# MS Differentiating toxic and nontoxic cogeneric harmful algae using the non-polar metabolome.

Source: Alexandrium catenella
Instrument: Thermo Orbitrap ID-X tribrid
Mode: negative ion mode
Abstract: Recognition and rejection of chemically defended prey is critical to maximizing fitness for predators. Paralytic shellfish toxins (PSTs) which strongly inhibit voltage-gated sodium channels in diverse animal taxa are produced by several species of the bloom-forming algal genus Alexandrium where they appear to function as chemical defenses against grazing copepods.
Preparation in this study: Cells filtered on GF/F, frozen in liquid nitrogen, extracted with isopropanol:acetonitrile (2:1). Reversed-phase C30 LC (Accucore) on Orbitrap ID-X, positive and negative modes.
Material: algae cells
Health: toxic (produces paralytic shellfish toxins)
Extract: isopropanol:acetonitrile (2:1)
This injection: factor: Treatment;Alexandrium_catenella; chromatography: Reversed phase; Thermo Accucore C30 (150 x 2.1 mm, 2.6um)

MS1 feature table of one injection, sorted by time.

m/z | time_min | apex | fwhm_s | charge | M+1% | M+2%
455.014 | 2.17 | 1.2e5 | 23 | - | - | -
637.372 | 2.17 | 1.1e5 | 3 | - | - | -
930.497 | 2.17 | 1.1e5 | 7 | - | - | -
736.464 | 2.17 | 1.0e5 | 4 | - | - | -
972.555 | 2.17 | 8.6e4 | 6 | - | - | -
399.254 | 2.18 | 5.0e5 | 4 | 1 | 30 | -
757.438 | 2.18 | 4.1e5 | 4 | 1 | 42 | -
271.228 | 2.18 | 4.0e5 | 4 | - | - | -
686.448 | 2.18 | 3.2e5 | 4 | 1 | 36 | -
918.990 | 2.18 | 2.3e5 | 4 | - | - | -
590.391 | 2.18 | 1.7e5 | 3 | - | - | -
877.461 | 2.18 | 1.4e5 | 6 | - | - | -
605.315 | 2.18 | 1.3e5 | 3 | - | - | -
943.507 | 2.18 | 1.3e5 | 9 | - | - | -
866.560 | 2.18 | 1.2e5 | 6 | - | - | -
672.433 | 2.18 | 1.1e5 | 6 | - | - | -
979.528 | 2.18 | 1.1e5 | 3 | - | - | -
882.500 | 2.18 | 1.1e5 | 5 | - | - | -
726.443 | 2.18 | 1.1e5 | 8 | - | - | -
1265.983 | 2.18 | 1.0e5 | 29 | - | - | -
977.512 | 2.18 | 1.0e5 | 4 | - | - | -
923.457 | 2.18 | 1.0e5 | 7 | - | - | -
986.503 | 2.18 | 8.5e4 | 13 | - | - | -
620.401 | 2.19 | 2.5e5 | 4 | 1 | 42 | -
746.449 | 2.19 | 1.4e5 | 4 | 1 | 51 | -
965.583 | 2.19 | 1.4e5 | 10 | - | - | -
367.264 | 2.19 | 1.2e5 | 3 | - | - | -
738.480 | 2.19 | 9.3e4 | 4 | - | - | -
387.026 | 2.19 | 9.2e4 | 17 | - | - | -
961.517 | 2.20 | 3.1e5 | 6 | 1 | 50 | -
655.421 | 2.20 | 3.0e5 | 4 | 1 | 39 | -
413.339 | 2.20 | 2.3e5 | 4 | - | - | -
935.484 | 2.20 | 2.2e5 | 3 | 1 | 50 | -
769.415 | 2.20 | 1.7e5 | 4 | - | - | -
562.323 | 2.20 | 1.3e5 | 2 | - | - | -
628.368 | 2.20 | 1.2e5 | 4 | - | - | -
655.370 | 2.20 | 1.1e5 | 3 | - | - | -
997.494 | 2.20 | 9.7e4 | 5 | - | - | -
619.019 | 2.20 | 8.5e4 | 15 | - | - | -
960.547 | 2.20 | 8.4e4 | 9 | - | - | -
739.431 | 2.21 | 4.1e5 | 4 | 1 | 42 | -
880.543 | 2.21 | 3.3e5 | 14 | - | - | -
459.312 | 2.21 | 2.9e5 | 3 | - | - | -
881.494 | 2.21 | 2.7e5 | 3 | - | - | -
439.274 | 2.21 | 2.7e5 | 3 | - | - | -
783.454 | 2.21 | 2.3e5 | 3 | 1 | 47 | -
906.559 | 2.21 | 2.3e5 | 14 | - | - | -
674.412 | 2.21 | 2.1e5 | 4 | 1 | 39 | -
922.554 | 2.21 | 2.1e5 | 15 | - | - | -
500.360 | 2.21 | 1.6e5 | 3 | - | - | -
980.575 | 2.21 | 1.4e5 | 12 | 1 | 64 | -
521.361 | 2.21 | 1.4e5 | 3 | - | - | -
945.521 | 2.21 | 1.3e5 | 6 | - | - | -
751.347 | 2.21 | 1.3e5 | 3 | - | - | -
878.465 | 2.21 | 1.3e5 | 8 | - | - | -
697.395 | 2.21 | 1.2e5 | 19 | - | - | -
877.461 | 2.21 | 1.2e5 | 3 | - | - | -
828.548 | 2.21 | 1.1e5 | 5 | - | - | -
691.398 | 2.21 | 1.0e5 | 3 | - | - | -
640.637 | 2.21 | 1.0e5 | 2 | - | - | -
700.428 | 2.21 | 9.5e4 | 4 | - | - | -
569.022 | 2.21 | 9.1e4 | 19 | - | - | -
893.494 | 2.21 | 9.0e4 | 8 | - | - | -
904.543 | 2.21 | 9.0e4 | 12 | - | - | -
583.038 | 2.21 | 8.9e4 | 7 | - | - | -
864.548 | 2.21 | 5.0e5 | 15 | 1 | 57 | -
441.301 | 2.21 | 2.7e5 | 6 | 1 | 28 | 58
483.300 | 2.21 | 1.7e5 | 3 | - | - | -
801.443 | 2.21 | 1.5e5 | 4 | - | - | -
345.104 | 2.21 | 1.2e5 | 22 | - | - | -
276.992 | 2.21 | 1.0e5 | 22 | - | - | -
689.412 | 2.22 | 1.7e5 | 5 | - | - | -
913.498 | 2.22 | 1.5e5 | 4 | - | - | -
1023.473 | 2.22 | 1.3e5 | 8 | - | - | -
904.479 | 2.22 | 9.3e4 | 30 | - | - | -
437.023 | 2.22 | 8.7e4 | 12 | - | - | -
383.259 | 2.23 | 4.9e5 | 3 | 1 | 23 | -
803.426 | 2.23 | 3.8e5 | 4 | 1 | 44 | -
429.265 | 2.23 | 3.5e5 | 3 | - | - | -
775.431 | 2.23 | 2.2e5 | 5 | - | - | -
881.546 | 2.23 | 1.4e5 | 17 | - | - | -
834.538 | 2.23 | 1.4e5 | 7 | - | - | -
520.387 | 2.23 | 1.4e5 | 3 | - | - | -
748.431 | 2.23 | 1.2e5 | 4 | 1 | 57 | -
323.013 | 2.23 | 1.2e5 | 14 | - | - | -
910.588 | 2.23 | 1.1e5 | 12 | - | - | -
909.478 | 2.23 | 1.1e5 | 6 | - | - | -
816.512 | 2.24 | 4.7e5 | 4 | 1 | 68 | 18
911.442 | 2.24 | 4.6e5 | 3 | 1 | 43 | -
941.437 | 2.24 | 4.2e5 | 4 | 1 | 51 | 20
727.226 | 2.24 | 3.6e5 | 3 | 1 | 46 | -
737.415 | 2.24 | 3.5e5 | 5 | 1 | 42 | -
926.531 | 2.24 | 2.6e5 | 9 | - | - | -
365.236 | 2.24 | 2.6e5 | 3 | - | - | -
818.543 | 2.24 | 2.5e5 | 3 | 1 | 78 | -
493.358 | 2.24 | 2.5e5 | 3 | - | - | -
833.425 | 2.24 | 2.5e5 | 6 | 1 | 63 | 44
747.289 | 2.24 | 2.3e5 | 3 | 1 | 62 | -
964.580 | 2.24 | 2.1e5 | 4 | - | - | -
784.486 | 2.24 | 2.1e5 | 3 | 1 | 61 | -
869.470 | 2.24 | 2.1e5 | 9 | - | - | -
1379.811 | 2.24 | 2.0e5 | 4 | 1 | 75 | -
398.291 | 2.24 | 1.8e5 | 3 | - | - | -
907.462 | 2.24 | 1.4e5 | 11 | - | - | -
926.601 | 2.24 | 1.3e5 | 3 | 1 | 59 | -
354.220 | 2.24 | 1.3e5 | 3 | - | - | -
404.302 | 2.24 | 1.3e5 | 3 | - | - | -
866.564 | 2.24 | 1.2e5 | 10 | - | - | -
876.548 | 2.24 | 1.1e5 | 10 | - | - | -
845.526 | 2.24 | 9.5e4 | 6 | - | - | -
1053.108 | 2.24 | 9.2e4 | 3 | - | - | -
844.522 | 2.24 | 9.1e4 | 6 | - | - | -
895.447 | 2.25 | 3.7e5 | 4 | 1 | 69 | -
581.140 | 2.25 | 3.1e5 | 3 | - | - | -
239.060 | 2.25 | 3.0e5 | 3 | - | - | -
957.432 | 2.25 | 2.9e5 | 4 | 1 | 76 | -
724.464 | 2.25 | 2.8e5 | 3 | 1 | 41 | -
893.431 | 2.25 | 2.6e5 | 3 | 1 | 57 | -
1025.489 | 2.25 | 2.3e5 | 9 | - | - | -
659.401 | 2.25 | 2.1e5 | 4 | - | - | -
815.412 | 2.25 | 1.6e5 | 6 | - | - | -
782.470 | 2.25 | 1.5e5 | 3 | 1 | 66 | -
223.029 | 2.25 | 1.4e5 | 3 | - | - | -
313.079 | 2.25 | 1.2e5 | 2 | - | - | -
670.417 | 2.25 | 1.2e5 | 4 | - | - | -
1024.477 | 2.25 | 9.5e4 | 7 | - | - | -
882.574 | 2.26 | 5.3e5 | 4 | 1 | 56 | 20
939.421 | 2.26 | 2.7e5 | 3 | 1 | 53 | -
718.438 | 2.26 | 2.3e5 | 2 | - | - | -
801.493 | 2.26 | 1.3e5 | 5 | - | - | -
717.378 | 2.26 | 9.9e4 | 3 | - | - | -
940.588 | 2.26 | 8.4e4 | 9 | - | - | -
914.564 | 2.27 | 5.2e5 | 3 | 1 | 68 | -
797.449 | 2.27 | 2.7e5 | 5 | 1 | 51 | -
817.431 | 2.27 | 2.6e5 | 6 | 1 | 53 | -
710.449 | 2.27 | 2.6e5 | 5 | 1 | 41 | -
720.490 | 2.27 | 2.3e5 | 3 | - | - | -
482.349 | 2.27 | 2.0e5 | 4 | - | - | -
779.438 | 2.27 | 1.1e5 | 9 | - | - | -
885.501 | 2.27 | 9.4e4 | 10 | - | - | -
945.555 | 2.28 | 2.0e5 | 5 | 1 | 43 | -
726.480 | 2.28 | 1.7e5 | 4 | - | - | -
1015.528 | 2.28 | 1.7e5 | 6 | 1 | 69 | -
916.511 | 2.28 | 1.6e5 | 4 | - | - | -
522.288 | 2.28 | 1.6e5 | 6 | - | - | -
743.459 | 2.28 | 9.8e4 | 2 | - | - | -
815.459 | 2.28 | 9.3e4 | 6 | - | - | -
776.496 | 2.28 | 8.9e4 | 2 | - | - | -
461.328 | 2.28 | 8.5e4 | 7 | - | - | -
784.522 | 2.29 | 4.8e5 | 3 | 1 | 46 | -
1033.538 | 2.29 | 3.8e5 | 17 | 1 | 66 | -
665.412 | 2.29 | 2.8e5 | 3 | - | - | -
299.099 | 2.29 | 2.8e5 | 22 | - | - | -
622.417 | 2.29 | 1.8e5 | 3 | - | - | -
1038.564 | 2.29 | 1.7e5 | 4 | - | - | -
737.431 | 2.29 | 1.6e5 | 3 | 2 | 124 | -
785.415 | 2.29 | 1.3e5 | 4 | - | - | -
781.454 | 2.29 | 1.2e5 | 7 | - | - | -
685.417 | 2.29 | 1.2e5 | 4 | - | - | -
653.427 | 2.29 | 1.0e5 | 6 | - | - | -
977.600 | 2.29 | 1.0e5 | 3 | - | - | -
984.562 | 2.29 | 8.5e4 | 4 | - | - | -
271.228 | 2.30 | 3.7e5 | 7 | 1 | 24 | -
471.333 | 2.30 | 2.7e5 | 4 | 1 | 37 | -
816.527 | 2.30 | 1.6e5 | 4 | 1 | 75 | -
803.472 | 2.30 | 1.5e5 | 3 | - | - | -
885.534 | 2.30 | 1.5e5 | 6 | - | - | -
769.475 | 2.30 | 1.2e5 | 3 | - | - | -
771.454 | 2.30 | 1.1e5 | 3 | - | - | -
285.001 | 2.30 | 1.0e5 | 4 | - | - | -
1765.954 | 2.30 | 9.7e4 | 6 | - | - | -
819.446 | 2.30 | 9.6e4 | 2 | - | - | -
835.441 | 2.30 | 8.7e4 | 3 | - | - | -
379.234 | 2.31 | 2.1e5 | 3 | - | - | -
907.510 | 2.31 | 1.8e5 | 7 | - | - | -
953.146 | 2.31 | 1.1e5 | 2 | - | - | -
901.478 | 2.31 | 1.0e5 | 5 | - | - | -
531.319 | 2.31 | 9.4e4 | 2 | - | - | -
977.144 | 2.32 | 4.4e5 | 2 | 2 | 68 | -
741.354 | 2.32 | 4.1e5 | 3 | 1 | 48 | -
1459.878 | 2.32 | 3.4e5 | 4 | 1 | 75 | 39
231.932 | 2.32 | 3.2e5 | 6 | - | - | -
1213.723 | 2.32 | 3.2e5 | 3 | 2 | 146 | -
449.312 | 2.32 | 2.2e5 | 3 | - | - | -
1109.675 | 2.32 | 2.2e5 | 3 | 2 | 134 | -
437.258 | 2.32 | 1.9e5 | 3 | - | - | -
1088.957 | 2.32 | 1.9e5 | 4 | - | - | -
1204.717 | 2.32 | 1.7e5 | 3 | 2 | 117 | -
789.456 | 2.32 | 1.6e5 | 4 | - | - | -
664.383 | 2.32 | 1.6e5 | 4 | - | - | -
409.263 | 2.32 | 1.6e5 | 4 | - | - | -
717.436 | 2.32 | 1.4e5 | 8 | 2 | 88 | -
174.827 | 2.32 | 1.2e5 | 3 | - | - | -
466.355 | 2.32 | 1.0e5 | 3 | - | - | -
1850.439 | 2.32 | 9.2e4 | 3 | - | - | -
887.530 | 2.32 | 9.1e4 | 3 | - | - | -
825.502 | 2.32 | 9.0e4 | 2 | - | - | -
720.445 | 2.33 | 5.2e5 | 3 | - | - | -
172.830 | 2.33 | 4.6e5 | 3 | - | - | -
197.808 | 2.33 | 3.4e5 | 3 | - | - | -
355.227 | 2.33 | 3.4e5 | 3 | 1 | 22 | -
989.549 | 2.33 | 3.0e5 | 7 | 1 | 86 | -
884.530 | 2.33 | 2.9e5 | 6 | - | - | -
174.829 | 2.33 | 2.6e5 | 3 | - | - | -
195.811 | 2.33 | 2.4e5 | 2 | - | - | -
1455.425 | 2.33 | 2.3e5 | 2 | 1 | 80 | -
172.832 | 2.33 | 2.3e5 | 3 | - | - | -
427.158 | 2.33 | 2.2e5 | 3 | - | - | -
591.357 | 2.33 | 2.1e5 | 3 | - | - | -
1117.673 | 2.33 | 1.9e5 | 3 | 2 | 105 | -
977.658 | 2.33 | 1.8e5 | 3 | - | - | -
1358.933 | 2.33 | 1.7e5 | 3 | - | - | -
199.805 | 2.33 | 1.5e5 | 2 | - | - | -
1192.712 | 2.33 | 1.4e5 | 3 | - | - | -
1191.203 | 2.33 | 1.4e5 | 3 | 2 | 79 | -
453.290 | 2.33 | 1.4e5 | 3 | - | - | -
1141.729 | 2.33 | 1.3e5 | 3 | 2 | 91 | -
1143.237 | 2.33 | 9.7e4 | 3 | - | - | -
352.285 | 2.33 | 4.6e5 | 3 | - | - | -
787.573 | 2.33 | 3.2e5 | 3 | 1 | 73 | -
846.538 | 2.33 | 3.1e5 | 4 | - | - | -
506.292 | 2.33 | 1.9e5 | 4 | - | - | -
1026.492 | 2.33 | 1.7e5 | 9 | - | - | -
877.499 | 2.33 | 1.7e5 | 3 | 1 | 67 | -
1357.924 | 2.33 | 1.2e5 | 3 | - | - | -
1157.740 | 2.34 | 3.3e5 | 3 | 2 | 136 | -
948.585 | 2.34 | 3.0e5 | 6 | - | - | -
512.360 | 2.34 | 2.5e5 | 6 | - | - | -
411.359 | 2.34 | 2.2e5 | 3 | 1 | 39 | -
295.228 | 2.34 | 1.4e5 | 6 | - | - | -
714.444 | 2.34 | 1.4e5 | 4 | - | - | -
946.569 | 2.34 | 1.1e5 | 10 | 1 | 65 | -
567.088 | 2.34 | 1.1e5 | 4 | - | - | -
968.596 | 2.34 | 9.2e4 | 3 | - | - | -
711.433 | 2.34 | 9.0e4 | 4 | - | - | -
861.420 | 2.35 | 4.9e5 | 8 | - | - | -
847.542 | 2.35 | 3.0e5 | 4 | - | - | -
987.497 | 2.35 | 2.4e5 | 4 | 1 | 63 | -
936.606 | 2.35 | 1.1e5 | 3 | - | - | -
991.577 | 2.36 | 4.1e5 | 3 | 1 | 39 | -
954.632 | 2.36 | 4.1e5 | 3 | 1 | 73 | 22
1002.617 | 2.36 | 2.0e5 | 3 | - | - | -
967.161 | 2.36 | 1.7e5 | 2 | - | - | -
273.017 | 2.36 | 8.4e4 | 22 | - | - | -
896.548 | 2.37 | 1.6e5 | 8 | - | - | -
870.522 | 2.37 | 1.2e5 | 3 | - | - | -
861.457 | 2.37 | 1.2e5 | 7 | - | - | -
457.401 | 2.37 | 1.0e5 | 9 | - | - | -
529.294 | 2.38 | 3.4e5 | 3 | - | - | -
857.497 | 2.38 | 3.2e5 | 4 | - | - | -
862.424 | 2.38 | 3.0e5 | 7 | 1 | 71 | -
894.595 | 2.38 | 2.6e5 | 5 | 1 | 57 | -
379.285 | 2.38 | 2.2e5 | 3 | - | - | -
1003.621 | 2.38 | 2.1e5 | 2 | - | - | -
863.417 | 2.38 | 1.9e5 | 8 | - | - | -
835.499 | 2.38 | 1.5e5 | 4 | - | - | -
712.464 | 2.38 | 1.5e5 | 3 | - | - | -
855.455 | 2.38 | 1.5e5 | 4 | - | - | -
811.431 | 2.38 | 1.4e5 | 3 | - | - | -
859.559 | 2.38 | 1.2e5 | 3 | - | - | -
792.527 | 2.38 | 1.1e5 | 3 | - | - | -
995.520 | 2.38 | 1.1e5 | 2 | - | - | -
297.244 | 2.39 | 4.5e5 | 4 | - | - | -
909.526 | 2.39 | 4.1e5 | 3 | 1 | 30 | -
700.446 | 2.39 | 3.9e5 | 3 | 1 | 45 | -
443.302 | 2.39 | 3.6e5 | 3 | 1 | 44 | -
839.564 | 2.39 | 2.7e5 | 4 | 1 | 35 | -
431.331 | 2.39 | 2.5e5 | 3 | - | - | -
1007.523 | 2.39 | 2.3e5 | 3 | 1 | 66 | -
866.510 | 2.39 | 2.3e5 | 6 | - | - | -
844.507 | 2.39 | 2.2e5 | 3 | - | - | -
895.510 | 2.39 | 1.8e5 | 6 | - | - | -
391.252 | 2.39 | 1.8e5 | 2 | - | - | -
691.419 | 2.39 | 1.7e5 | 4 | - | - | -
805.488 | 2.39 | 1.6e5 | 3 | - | - | -
571.348 | 2.39 | 1.4e5 | 3 | - | - | -
849.501 | 2.39 | 1.4e5 | 7 | - | - | -
481.300 | 2.40 | 4.5e5 | 3 | - | - | -
939.536 | 2.40 | 4.5e5 | 3 | 1 | 45 | -
325.184 | 2.40 | 3.7e5 | 3 | - | - | -
929.494 | 2.40 | 3.4e5 | 4 | 1 | 44 | -
299.259 | 2.40 | 3.3e5 | 3 | - | - | -
831.502 | 2.40 | 3.3e5 | 2 | - | - | -
881.450 | 2.40 | 3.2e5 | 2 | - | - | -
757.420 | 2.40 | 2.9e5 | 2 | - | - | -
787.427 | 2.40 | 2.8e5 | 3 | 1 | 53 | 68
837.537 | 2.40 | 2.7e5 | 3 | - | - | -
427.201 | 2.40 | 2.6e5 | 3 | - | - | -
641.440 | 2.40 | 2.5e5 | 3 | - | - | -
869.472 | 2.40 | 2.5e5 | 3 | 1 | 58 | -
156.981 | 2.40 | 2.5e5 | 6 | - | - | -
784.428 | 2.40 | 2.5e5 | 2 | - | - | -
509.362 | 2.40 | 2.4e5 | 2 | - | - | -
997.810 | 2.40 | 2.4e5 | 2 | - | - | -
423.291 | 2.40 | 2.3e5 | 3 | - | - | -
786.427 | 2.40 | 2.3e5 | 2 | - | - | -
475.344 | 2.40 | 2.2e5 | 3 | - | - | -
863.517 | 2.40 | 2.1e5 | 4 | 1 | 45 | -
927.535 | 2.40 | 2.0e5 | 6 | - | - | -
781.428 | 2.40 | 1.9e5 | 3 | - | - | -
433.260 | 2.40 | 1.8e5 | 4 | - | - | -
910.532 | 2.40 | 1.8e5 | 6 | - | - | -
856.580 | 2.40 | 1.7e5 | 7 | - | - | -
380.281 | 2.40 | 1.6e5 | 2 | - | - | -
735.433 | 2.40 | 1.5e5 | 2 | - | - | -
899.462 | 2.40 | 1.4e5 | 4 | - | - | -
815.472 | 2.40 | 1.4e5 | 3 | - | - | -
413.247 | 2.40 | 1.4e5 | 4 | - | - | -
949.476 | 2.40 | 1.4e5 | 4 | - | - | -
622.435 | 2.40 | 1.3e5 | 6 | - | - | -
851.462 | 2.40 | 1.3e5 | 3 | - | - | -
843.512 | 2.40 | 1.3e5 | 6 | - | - | -
911.587 | 2.40 | 1.2e5 | 4 | - | - | -
861.514 | 2.40 | 1.2e5 | 4 | - | - | -
973.552 | 2.40 | 1.1e5 | 7 | - | - | -
911.484 | 2.41 | 5.2e5 | 5 | 1 | 70 | -
585.364 | 2.41 | 4.8e5 | 3 | - | - | -
781.478 | 2.41 | 4.2e5 | 3 | - | - | -
430.195 | 2.41 | 4.0e5 | 3 | 1 | 25 | -
786.387 | 2.41 | 3.6e5 | 2 | - | - | -
777.447 | 2.41 | 3.4e5 | 4 | 1 | 48 | -
933.481 | 2.41 | 3.4e5 | 4 | 1 | 56 | -
845.527 | 2.41 | 3.4e5 | 3 | - | - | -
707.420 | 2.41 | 3.4e5 | 3 | 1 | 43 | -
687.337 | 2.41 | 3.0e5 | 2 | - | - | -
285.244 | 2.41 | 3.0e5 | 4 | - | - | -
1053.520 | 2.41 | 2.9e5 | 10 | 1 | 68 | -
783.457 | 2.41 | 2.8e5 | 3 | - | - | -
737.461 | 2.41 | 2.7e5 | 3 | - | - | -
803.462 | 2.41 | 2.6e5 | 2 | - | - | -
785.426 | 2.41 | 2.2e5 | 3 | - | - | -
463.344 | 2.41 | 2.0e5 | 2 | - | - | -
825.501 | 2.41 | 2.0e5 | 6 | - | - | -
599.380 | 2.41 | 2.0e5 | 3 | - | - | -
255.233 | 2.41 | 2.0e5 | 3 | - | - | -
597.414 | 2.41 | 1.9e5 | 3 | - | - | -
701.429 | 2.41 | 1.9e5 | 5 | - | - | -
895.555 | 2.41 | 1.9e5 | 4 | 1 | 88 | -
449.328 | 2.41 | 1.9e5 | 4 | - | - | -
469.318 | 2.41 | 1.9e5 | 2 | - | - | -
553.389 | 2.41 | 1.7e5 | 2 | - | - | -
1724.525 | 2.41 | 1.7e5 | 3 | - | - | -
311.169 | 2.41 | 1.6e5 | 2 | - | - | -
1009.609 | 2.41 | 1.5e5 | 6 | - | - | -
685.466 | 2.41 | 1.4e5 | 3 | - | - | -
927.489 | 2.41 | 1.3e5 | 3 | - | - | -
847.488 | 2.41 | 1.2e5 | 3 | - | - | -
378.271 | 2.41 | 1.2e5 | 5 | - | - | -
893.474 | 2.41 | 1.2e5 | 3 | - | - | -
836.553 | 2.41 | 1.1e5 | 7 | - | - | -
879.512 | 2.41 | 1.0e5 | 4 | - | - | -
813.494 | 2.41 | 9.8e4 | 6 | - | - | -
842.564 | 2.41 | 9.7e4 | 4 | - | - | -
539.360 | 2.41 | 9.4e4 | 2 | - | - | -
173.435 | 2.42 | 3.2e5 | 10 | - | - | -
768.395 | 2.42 | 2.9e5 | 2 | - | - | -
861.502 | 2.42 | 2.1e5 | 4 | - | - | -
992.611 | 2.42 | 2.0e5 | 4 | - | - | -
689.448 | 2.42 | 1.7e5 | 3 | - | - | -
777.483 | 2.42 | 1.5e5 | 4 | - | - | -
473.307 | 2.42 | 1.4e5 | 6 | - | - | -
428.270 | 2.42 | 1.3e5 | 6 | - | - | -
833.507 | 2.42 | 1.3e5 | 5 | - | - | -
698.467 | 2.42 | 1.1e5 | 4 | - | - | -
590.369 | 2.43 | 4.9e5 | 3 | 1 | 31 | -
897.504 | 2.43 | 4.8e5 | 4 | 1 | 66 | 17
895.489 | 2.43 | 3.1e5 | 5 | 1 | 51 | -
481.333 | 2.43 | 2.8e5 | 3 | - | - | -
812.517 | 2.43 | 2.8e5 | 4 | - | - | -
903.551 | 2.43 | 2.2e5 | 2 | - | - | -
477.359 | 2.43 | 1.9e5 | 3 | - | - | -
641.427 | 2.43 | 1.8e5 | 3 | - | - | -
685.371 | 2.43 | 1.7e5 | 4 | - | - | -
455.192 | 2.43 | 1.6e5 | 4 | - | - | -
775.467 | 2.43 | 1.5e5 | 4 | - | - | -
900.525 | 2.43 | 1.5e5 | 6 | - | - | -
952.601 | 2.43 | 1.4e5 | 12 | - | - | -
1030.638 | 2.43 | 1.3e5 | 3 | - | - | -
552.392 | 2.44 | 5.0e5 | 3 | 1 | 36 | -
542.363 | 2.44 | 3.9e5 | 3 | - | - | -
1008.606 | 2.44 | 3.0e5 | 3 | - | - | -
682.436 | 2.44 | 2.6e5 | 3 | 1 | 59 | -
869.575 | 2.44 | 2.5e5 | 4 | 1 | 85 | -
813.520 | 2.44 | 2.4e5 | 2 | - | - | -
473.293 | 2.44 | 2.4e5 | 5 | - | - | -
655.159 | 2.44 | 2.4e5 | 3 | 1 | 42 | -
405.301 | 2.44 | 2.0e5 | 5 | - | - | -
883.591 | 2.44 | 2.0e5 | 4 | 1 | 69 | -
884.509 | 2.44 | 1.8e5 | 4 | - | - | -
435.279 | 2.44 | 1.8e5 | 4 | - | - | -
973.517 | 2.44 | 1.7e5 | 3 | - | - | -
376.272 | 2.44 | 1.7e5 | 2 | - | - | -
1297.624 | 2.44 | 1.7e5 | 3 | 1 | 72 | -
693.548 | 2.44 | 1.6e5 | 3 | - | - | -
748.486 | 2.44 | 1.6e5 | 3 | - | - | -
981.178 | 2.44 | 1.6e5 | 2 | - | - | -
665.355 | 2.44 | 1.6e5 | 6 | - | - | -
623.506 | 2.44 | 1.6e5 | 4 | - | - | -
473.328 | 2.44 | 1.5e5 | 2 | - | - | -
717.397 | 2.44 | 1.5e5 | 4 | - | - | -
